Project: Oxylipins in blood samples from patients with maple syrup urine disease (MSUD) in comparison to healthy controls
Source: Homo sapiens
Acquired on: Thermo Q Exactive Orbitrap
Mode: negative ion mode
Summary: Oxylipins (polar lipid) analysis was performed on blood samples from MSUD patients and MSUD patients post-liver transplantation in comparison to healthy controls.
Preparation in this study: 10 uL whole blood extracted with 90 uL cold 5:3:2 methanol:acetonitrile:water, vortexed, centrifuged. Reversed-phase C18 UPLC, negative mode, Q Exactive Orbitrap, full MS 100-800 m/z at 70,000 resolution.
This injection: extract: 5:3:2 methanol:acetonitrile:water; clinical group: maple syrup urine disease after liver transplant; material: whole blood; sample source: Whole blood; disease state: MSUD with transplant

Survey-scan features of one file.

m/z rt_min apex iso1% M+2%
220.084 1.80 6.0e4 - -
133.051 1.81 3.9e5 - -
261.914 1.81 1.2e5 - -
118.965 1.81 1.0e5 - -
153.030 1.81 8.8e4 - -
185.042 1.81 6.3e4 - -
198.078 1.82 1.1e5 - -
172.051 1.82 7.8e4 - -
116.931 1.82 7.7e4 - -
452.802 1.82 5.4e4 - -
190.882 1.82 5.1e4 - -
210.077 1.82 2.6e5 - -
148.918 1.82 1.7e5 - -
259.120 1.82 1.0e5 - -
317.864 1.82 7.4e4 - -
390.988 1.82 6.6e4 - -
259.022 1.82 6.1e4 - -
343.003 1.82 5.7e4 - -
209.129 1.82 5.2e4 - -
156.056 1.83 9.3e4 - -
287.938 1.83 5.2e4 - -
442.017 1.83 7.7e4 - -
375.120 1.84 1.7e5 - -
275.018 1.84 6.7e4 - -
371.001 1.84 5.6e4 - -
344.017 1.84 5.2e4 - -
236.093 1.85 8.3e4 - -
146.922 1.85 3.9e5 - -
192.928 1.85 3.4e5 - -
211.097 1.85 1.4e5 - -
136.893 1.85 1.3e5 - -
373.980 1.85 6.4e4 - -
260.916 1.86 6.7e4 - -
277.069 1.86 6.4e4 - -
532.197 1.86 5.9e4 - -
361.874 1.86 5.0e4 - -
227.093 1.86 4.9e4 - -
226.018 1.87 1.7e5 - -
212.979 1.87 9.1e4 - -
183.102 1.87 4.9e4 - -
118.926 1.87 3.2e5 - -
385.169 1.88 2.8e5 - -
144.922 1.88 1.0e5 - -
198.885 1.88 5.1e4 - -
231.931 1.88 5.0e4 - -
478.187 1.89 1.1e5 - -
377.136 1.89 1.1e5 - -
246.886 1.89 8.1e4 - -
443.920 1.89 6.8e4 - -
216.918 1.89 6.0e4 - -
452.802 1.89 4.7e4 - -
147.920 1.89 2.1e5 - -
166.923 1.89 1.9e5 - -
116.938 1.89 8.2e4 - -
159.938 1.89 7.8e4 - -
148.964 1.89 4.8e4 - -
194.923 1.90 1.2e5 - -
118.931 1.90 1.2e5 - -
136.931 1.90 9.9e4 - -
116.932 1.90 7.2e4 - -
196.894 1.90 6.5e4 - -
174.886 1.90 6.1e4 - -
386.173 1.90 5.8e4 - -
166.050 1.90 4.9e4 - -
236.948 1.90 4.7e4 - -
183.066 1.90 4.3e4 - -
136.893 1.90 1.3e5 - -
216.853 1.90 5.8e4 - -
154.897 1.91 8.1e4 - -
550.208 1.91 7.0e4 - -
559.903 1.91 5.7e4 - -
457.091 1.91 9.2e4 - -
315.135 1.91 6.3e4 - -
579.027 1.91 6.2e4 - -
152.977 1.91 5.5e4 - -
338.067 1.91 5.4e4 - -
232.915 1.91 4.8e4 - -
307.907 1.91 4.6e4 - -
353.840 1.91 4.4e4 - -
443.078 1.92 8.1e4 - -
389.136 1.92 8.1e4 - -
264.940 1.92 5.7e4 - -
184.915 1.92 5.2e4 - -
273.135 1.92 5.0e4 - -
137.891 1.93 4.2e4 - -
434.197 1.93 2.8e5 25 -
167.978 1.93 4.1e4 - -
202.090 1.94 1.3e5 - -
183.897 1.94 9.1e4 - -
175.097 1.94 8.6e4 - -
648.199 1.94 6.0e4 - -
304.061 1.94 5.9e4 - -
156.915 1.94 5.9e4 - -
535.216 1.94 5.5e4 - -
140.058 1.94 5.0e4 - -
208.953 1.94 7.5e4 - -
146.024 1.95 5.0e4 - -
161.045 1.96 4.0e5 - -
504.203 1.96 1.0e5 - -
153.946 1.96 7.8e4 - -
